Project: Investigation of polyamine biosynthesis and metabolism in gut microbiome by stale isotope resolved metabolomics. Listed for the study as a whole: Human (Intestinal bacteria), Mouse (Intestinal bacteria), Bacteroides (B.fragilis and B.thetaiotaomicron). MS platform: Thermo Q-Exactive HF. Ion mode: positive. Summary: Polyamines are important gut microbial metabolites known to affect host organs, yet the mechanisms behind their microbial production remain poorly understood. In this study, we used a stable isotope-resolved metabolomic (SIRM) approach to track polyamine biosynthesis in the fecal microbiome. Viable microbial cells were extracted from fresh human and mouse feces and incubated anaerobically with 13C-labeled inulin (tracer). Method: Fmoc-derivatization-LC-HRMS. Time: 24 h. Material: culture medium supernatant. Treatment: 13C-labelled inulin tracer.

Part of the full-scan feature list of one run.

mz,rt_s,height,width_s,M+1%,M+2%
130.1544,129,4.9e5,10,-,-
81.0705,130,2.3e6,2,-,-
80.0500,130,1.1e6,12,-,-
130.1543,130,4.6e5,6,-,-
139.1116,131,1.6e6,3,-,-
101.0964,131,1.7e6,5,-,-
130.9663,131,6.3e5,7,-,-
136.0214,132,1.9e6,5,-,-
102.0916,132,7.7e5,50,-,-
91.0394,132,1.9e6,5,-,-
139.1115,132,1.5e6,2,-,-
149.0447,132,5.6e5,3,-,-
103.0756,133,4.5e5,88,-,-
79.0548,133,2.1e6,4,-,-
189.1020,133,5.1e5,7,-,-
121.1012,133,9.5e5,8,-,-
172.1159,134,4.6e5,8,-,-
250.1158,134,1.9e6,8,10,-
120.0237,134,9.5e5,4,-,-
130.1226,134,7.1e5,7,-,-
121.1012,135,9.3e5,4,-,-
87.0809,135,8.7e5,4,-,-
149.0447,136,5.4e5,2,-,-
130.1226,136,6.4e5,3,-,-
116.0527,136,1.8e6,29,-,-
128.9508,136,1.4e6,11,-,-
130.9663,136,8.2e5,5,-,-
102.0916,137,1.1e6,3,-,-
130.1540,137,4.9e5,7,-,-
91.0394,137,2.1e6,5,-,-
372.1004,137,9.4e5,373,-,-
101.0964,138,1.6e6,6,-,-
149.9773,138,6.9e5,12,-,-
102.0916,138,1.2e6,4,-,-
120.0237,138,8.6e5,4,-,-
88.0761,138,5.8e5,71,-,-
146.0599,138,2.0e6,7,10,-
87.0809,138,9.3e5,2,-,-
149.0447,138,6.5e5,4,-,-
121.1012,139,9.0e5,1,-,-
139.1116,139,1.6e6,9,-,-
135.1167,139,1.4e6,9,-,-
136.0214,140,1.9e6,2,-,-
130.1226,140,7.1e5,3,-,-
130.1540,140,4.6e5,5,-,-
121.1012,140,9.1e5,3,-,-
136.0214,141,1.9e6,5,-,-
264.1314,141,8.5e5,8,-,-
242.1495,141,2.6e6,8,13,-
120.0237,141,9.1e5,16,-,-
130.1226,141,6.6e5,2,-,-
197.1283,141,4.5e5,9,-,-
225.1230,142,1.7e6,8,13,-
130.1543,143,4.9e5,6,-,-
81.0705,143,2.2e6,3,-,-
101.0964,143,1.6e6,2,-,-
169.0970,143,9.8e5,8,-,-
143.1429,143,9.5e5,29,-,-
371.1006,144,3.1e6,406,-,-
79.0548,144,2.1e6,10,-,-
135.1167,144,1.5e6,4,-,-
277.1372,144,1.9e6,8,-,-
102.1280,144,1.3e6,7,-,-
121.1012,144,1.0e6,16,-,-
130.1541,144,4.6e5,4,-,-
231.1124,145,8.5e5,8,17,-
79.0548,145,2.1e6,3,-,-
130.9663,145,6.0e5,5,-,-
321.1916,145,4.9e5,7,-,-
136.0214,145,1.9e6,1,-,-
224.0624,145,9.5e5,326,-,-
120.0809,145,7.5e5,8,-,-
127.1118,145,6.9e5,5,-,-
91.0394,146,1.9e6,3,-,-
102.0916,146,1.5e6,5,-,-
149.0447,146,6.1e5,3,-,-
101.0964,146,1.6e6,5,-,-
114.0915,146,2.7e6,38,-,-
137.0596,146,7.4e5,20,-,-
130.1226,147,6.2e5,3,-,-
81.0704,147,2.4e6,7,-,-
85.0653,147,9.9e5,38,-,-
115.0391,148,9.5e5,2,-,-
130.9663,148,5.6e5,6,-,-
130.1540,148,5.3e5,7,-,-
130.1226,148,6.8e5,5,-,-
136.0214,149,1.9e6,7,-,-
79.0548,149,1.8e6,2,-,-
91.0394,149,1.8e6,3,-,-
149.0447,149,6.5e5,5,-,-
101.0964,150,1.6e6,1,-,-
248.9817,150,6.6e5,8,-,-
115.1119,150,1.3e6,24,-,-
79.0548,151,2.0e6,5,-,-
306.1808,151,6.8e5,12,-,-
139.1116,151,1.6e6,8,-,-
521.2389,151,1.3e6,7,36,6
299.0785,151,8.8e5,157,-,-
87.0809,151,8.6e5,12,-,-
136.0756,151,4.8e5,8,-,-
543.2209,151,7.2e5,7,32,-
293.1902,151,7.1e5,9,-,-
135.1167,152,1.3e6,3,-,-
159.0650,152,1.2e6,24,-,-
355.0692,152,6.2e5,407,-,-
130.1541,152,5.6e5,9,-,-
251.1234,152,5.3e5,9,-,-
91.0394,153,1.9e6,3,-,-
284.1082,153,1.3e6,8,-,-
225.0601,153,7.1e5,276,-,-
235.1073,153,1.6e6,8,-,-
87.0445,153,8.3e5,51,-,-
206.0659,153,5.6e5,10,-,-
128.9508,153,1.7e6,19,-,-
87.0809,153,8.8e5,6,-,-
130.9663,153,7.8e5,4,-,-
228.0475,154,7.7e5,9,9,-
120.0389,154,1.2e6,4,-,-
149.0447,154,6.1e5,3,-,-
81.0704,155,2.4e6,5,-,-
130.0079,155,1.0e6,14,-,-
80.0500,155,1.2e6,15,-,-
130.1226,155,6.5e5,3,-,-
300.2013,155,5.1e5,7,-,-
120.0389,156,1.2e6,1,3,-
144.0806,156,1.1e6,7,-,-
283.1747,156,7.4e5,8,19,-
101.0964,156,1.5e6,3,-,-
139.1116,157,1.4e6,2,-,-
118.0322,157,6.7e5,9,-,-
149.0447,157,5.5e5,1,-,-
102.1280,157,1.3e6,12,-,-
80.0500,157,1.2e6,7,-,-
97.0651,157,5.1e5,34,-,-
130.1543,158,5.4e5,8,-,-
79.0548,158,2.1e6,2,-,-
203.1388,158,6.3e5,7,-,-
91.0394,159,1.9e6,3,-,-
81.0704,159,2.4e6,5,-,-
130.9663,160,5.4e5,8,-,-
101.0964,160,1.6e6,2,-,-
135.1167,160,1.4e6,9,-,-
229.1179,160,6.8e5,9,-,-
226.1263,160,5.3e5,8,-,-
130.1226,160,5.8e5,3,-,-
106.9922,161,5.9e5,2,-,-
149.0447,161,5.9e5,8,-,-
91.0394,161,1.8e6,3,-,-
136.0214,162,1.9e6,2,-,-
139.1116,162,1.4e6,9,-,-
115.1119,162,1.2e6,8,-,-
130.0079,162,9.3e5,6,-,-
79.0548,162,2.1e6,8,-,-
101.0964,163,1.8e6,9,-,-
135.1167,163,1.3e6,4,-,-
190.0496,163,8.3e5,11,-,-
106.9922,163,5.9e5,41,-,-
128.9508,163,1.1e6,6,-,-
115.1119,164,1.2e6,5,-,-
137.1323,164,1.1e6,60,-,-
87.0445,164,6.5e5,37,-,-
129.1274,164,1.1e6,75,10,-
264.1314,164,2.9e6,11,12,-
130.1540,164,6.7e5,13,-,-
266.2133,164,5.3e5,8,15,-
264.2066,165,4.9e5,7,-,-
83.0860,165,9.2e5,51,-,-
105.0531,165,4.7e5,63,-,-
136.0214,165,1.9e6,7,-,-
80.0500,165,1.1e6,17,-,-
262.1197,166,8.1e5,8,-,-
91.0395,167,1.9e6,1,-,-
121.1012,167,9.9e5,17,-,-
87.0809,167,9.3e5,19,-,-
130.0079,167,9.1e5,13,-,-
215.1387,168,2.1e6,9,15,-
543.2208,168,6.5e5,6,27,-
149.0447,168,5.9e5,3,-,-
139.1116,168,1.5e6,3,-,-
136.0756,168,6.0e5,9,-,-
81.0704,168,2.4e6,4,-,-
91.0394,168,1.9e6,2,-,-
115.1118,169,1.2e6,5,-,-
149.0447,169,5.7e5,1,-,-
135.1167,170,1.3e6,9,-,-
208.0635,170,5.8e5,8,-,-
91.0394,171,2.0e6,2,-,-
169.1333,171,7.0e5,8,-,-
198.1253,171,5.9e5,4,-,-
139.1115,171,1.5e6,3,-,-
149.0447,171,5.3e5,4,-,-
137.0595,172,6.4e5,26,-,-
130.1226,172,6.0e5,4,-,-
130.1542,172,6.0e5,17,-,-
298.0812,172,8.5e5,231,-,-
130.1226,173,6.4e5,5,-,-
219.1100,173,5.9e5,9,-,-
103.0756,173,4.7e5,313,-,-
102.1280,173,1.3e6,18,-,-
79.0548,174,1.9e6,2,-,-
